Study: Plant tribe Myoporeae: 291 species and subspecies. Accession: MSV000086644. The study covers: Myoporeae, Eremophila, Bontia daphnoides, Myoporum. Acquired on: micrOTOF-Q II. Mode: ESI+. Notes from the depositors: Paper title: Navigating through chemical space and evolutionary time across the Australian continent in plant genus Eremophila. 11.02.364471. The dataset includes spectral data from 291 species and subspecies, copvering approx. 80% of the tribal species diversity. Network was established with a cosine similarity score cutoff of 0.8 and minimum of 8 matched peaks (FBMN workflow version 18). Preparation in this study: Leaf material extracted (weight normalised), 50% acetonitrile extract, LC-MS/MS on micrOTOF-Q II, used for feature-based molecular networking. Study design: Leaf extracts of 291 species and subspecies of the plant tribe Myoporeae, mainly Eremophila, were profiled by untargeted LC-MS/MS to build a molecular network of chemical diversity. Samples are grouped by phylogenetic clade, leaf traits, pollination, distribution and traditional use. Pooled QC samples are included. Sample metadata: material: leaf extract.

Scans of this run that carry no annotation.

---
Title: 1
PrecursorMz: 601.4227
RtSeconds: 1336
ms2:
- [83.049, 117]
- [93.068, 57]
- [119.085, 61]
- [121.101, 98]
- [165.092, 143]
- [173.123, 57]
- [175.153, 56]
- [181.120, 156]
- [191.142, 64]
- [203.143, 94]
- [207.136, 56]
- [221.154, 1000]
- [222.159, 189]
- [223.149, 57]
- [234.160, 132]
- [238.187, 68]
- [247.174, 124]
- [287.200, 121]
- [299.196, 105]
- [312.202, 85]
- [313.213, 64]
- [325.220, 60]
- [340.241, 117]
- [352.240, 124]
- [353.234, 93]
- [365.254, 59]
- [399.292, 62]
- [427.286, 102]
- [440.296, 221]
- [441.292, 130]
- [491.356, 70]
- [520.358, 216]
- [521.357, 212]
- [522.377, 72]
- [583.421, 114]
- [601.415, 177]

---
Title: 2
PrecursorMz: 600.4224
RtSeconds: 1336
ms2:
- [83.052, 68]
- [109.099, 53]
- [119.083, 78]
- [121.099, 48]
- [145.104, 69]
- [151.078, 50]
- [157.102, 93]
- [159.115, 78]
- [163.115, 48]
- [165.097, 103]
- [181.121, 89]
- [203.141, 85]
- [207.143, 50]
- [208.146, 83]
- [221.154, 1000]
- [222.156, 175]
- [234.159, 86]
- [247.170, 94]
- [287.208, 59]
- [299.198, 119]
- [300.207, 64]
- [301.217, 52]
- [313.222, 53]
- [340.239, 120]
- [341.233, 49]
- [352.239, 156]
- [365.252, 55]
- [419.296, 47]
- [420.296, 60]
- [427.282, 79]
- [440.293, 146]
- [441.315, 80]
- [520.360, 223]
- [521.357, 89]
- [583.399, 78]
- [600.424, 67]

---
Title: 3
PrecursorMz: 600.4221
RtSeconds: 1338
ms2:
- [165.091, 107]
- [181.121, 125]
- [211.146, 42]
- [221.154, 1000]
- [222.157, 121]
- [234.158, 118]
- [247.171, 145]
- [274.196, 55]
- [287.203, 62]
- [299.199, 77]
- [312.210, 47]
- [313.210, 41]
- [325.211, 49]
- [339.230, 63]
- [340.239, 127]
- [352.238, 157]
- [427.281, 49]
- [440.291, 167]
- [441.295, 49]
- [491.355, 43]
- [507.352, 43]
- [520.354, 201]
- [521.355, 76]
- [522.351, 42]
- [583.413, 50]
- [600.415, 101]

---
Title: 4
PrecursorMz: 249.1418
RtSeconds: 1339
ms2:
- [83.049, 1000]
- [84.053, 59]
- [95.013, 552]
- [109.063, 61]
- [119.085, 53]
- [133.065, 60]
- [147.080, 132]
- [151.075, 259]

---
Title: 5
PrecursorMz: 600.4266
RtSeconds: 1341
ms2:
- [83.047, 128]
- [119.086, 60]
- [153.922, 41]
- [159.115, 64]
- [163.110, 61]
- [165.090, 124]
- [175.146, 49]
- [181.124, 166]
- [207.139, 43]
- [208.147, 57]
- [209.154, 93]
- [221.154, 1000]
- [222.152, 143]
- [234.162, 84]
- [247.170, 166]
- [274.186, 80]
- [286.195, 49]
- [287.196, 84]
- [299.200, 102]
- [300.206, 46]
- [312.210, 79]
- [313.212, 72]
- [340.241, 218]
- [352.239, 152]
- [353.236, 66]
- [365.244, 45]
- [367.261, 43]
- [419.286, 42]
- [420.298, 65]
- [427.281, 87]
- [440.289, 163]
- [441.299, 79]
- [520.354, 244]
- [521.353, 126]
- [583.419, 42]
- [585.376, 44]

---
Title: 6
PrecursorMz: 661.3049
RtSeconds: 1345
ms2:
- [83.048, 167]
- [95.082, 54]
- [151.070, 191]
- [151.147, 51]
- [152.095, 52]
- [177.119, 65]
- [179.089, 55]
- [181.123, 68]
- [184.079, 52]
- [221.144, 64]
- [277.207, 59]
- [305.181, 53]
- [314.268, 75]
- [335.256, 58]
- [367.283, 53]
- [376.398, 53]
- [468.899, 57]
- [515.246, 61]
- [544.238, 58]
- [547.432, 51]
- [575.275, 205]
- [576.253, 106]
- [623.202, 69]
- [643.462, 67]
- [644.440, 91]
- [661.305, 1000]

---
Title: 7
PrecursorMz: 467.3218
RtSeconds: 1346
ms2:
- [83.049, 300]
- [83.086, 73]
- [85.108, 41]
- [89.062, 109]
- [90.931, 46]
- [93.069, 40]
- [95.091, 46]
- [107.050, 47]
- [109.103, 94]
- [133.086, 135]
- [135.114, 40]
- [141.066, 45]
- [147.111, 46]
- [151.076, 1000]
- [152.078, 107]
- [187.141, 42]
- [193.081, 69]
- [203.178, 64]
- [216.227, 58]
- [217.121, 52]
- [259.207, 53]
- [283.179, 64]
- [285.245, 59]
- [311.261, 60]
- [431.288, 59]
- [467.318, 41]

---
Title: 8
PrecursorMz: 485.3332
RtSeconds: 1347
ms2:
- [83.049, 116]
- [105.083, 60]
- [109.101, 97]
- [147.081, 43]
- [147.113, 75]
- [149.133, 42]
- [151.076, 1000]
- [152.079, 165]
- [153.076, 41]
- [183.071, 47]
- [193.094, 47]
- [201.166, 43]
- [203.183, 75]
- [247.129, 40]
- [255.175, 42]
- [259.203, 52]
- [277.223, 63]
- [311.251, 44]

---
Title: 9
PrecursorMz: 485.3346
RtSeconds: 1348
ms2:
- [83.049, 115]
- [147.080, 43]
- [151.075, 1000]
- [152.078, 131]
- [165.093, 42]
- [193.088, 52]

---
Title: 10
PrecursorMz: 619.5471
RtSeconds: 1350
ms2:
- [81.069, 67]
- [95.087, 61]
- [109.101, 56]
- [123.116, 52]
- [137.137, 43]
- [243.212, 85]
- [261.221, 518]
- [262.229, 104]
- [267.267, 53]
- [335.260, 1000]
- [336.259, 197]
- [337.264, 41]
- [341.306, 919]
- [342.308, 238]
- [343.311, 49]
- [601.520, 188]
- [602.523, 86]

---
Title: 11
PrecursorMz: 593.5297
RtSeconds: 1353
ms2:
- [83.048, 56]
- [95.085, 50]
- [239.239, 60]
- [245.226, 66]
- [263.238, 105]
- [313.273, 1000]
- [314.278, 223]
- [337.275, 681]
- [338.275, 151]
- [575.505, 356]
- [576.501, 138]

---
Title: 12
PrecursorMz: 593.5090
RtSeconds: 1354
ms2:
- [83.050, 47]
- [95.086, 75]
- [123.117, 42]
- [239.235, 57]
- [245.232, 51]
- [263.234, 138]
- [313.273, 1000]
- [314.279, 150]
- [337.274, 585]
- [338.279, 114]
- [339.289, 66]
- [575.500, 360]
- [576.512, 118]
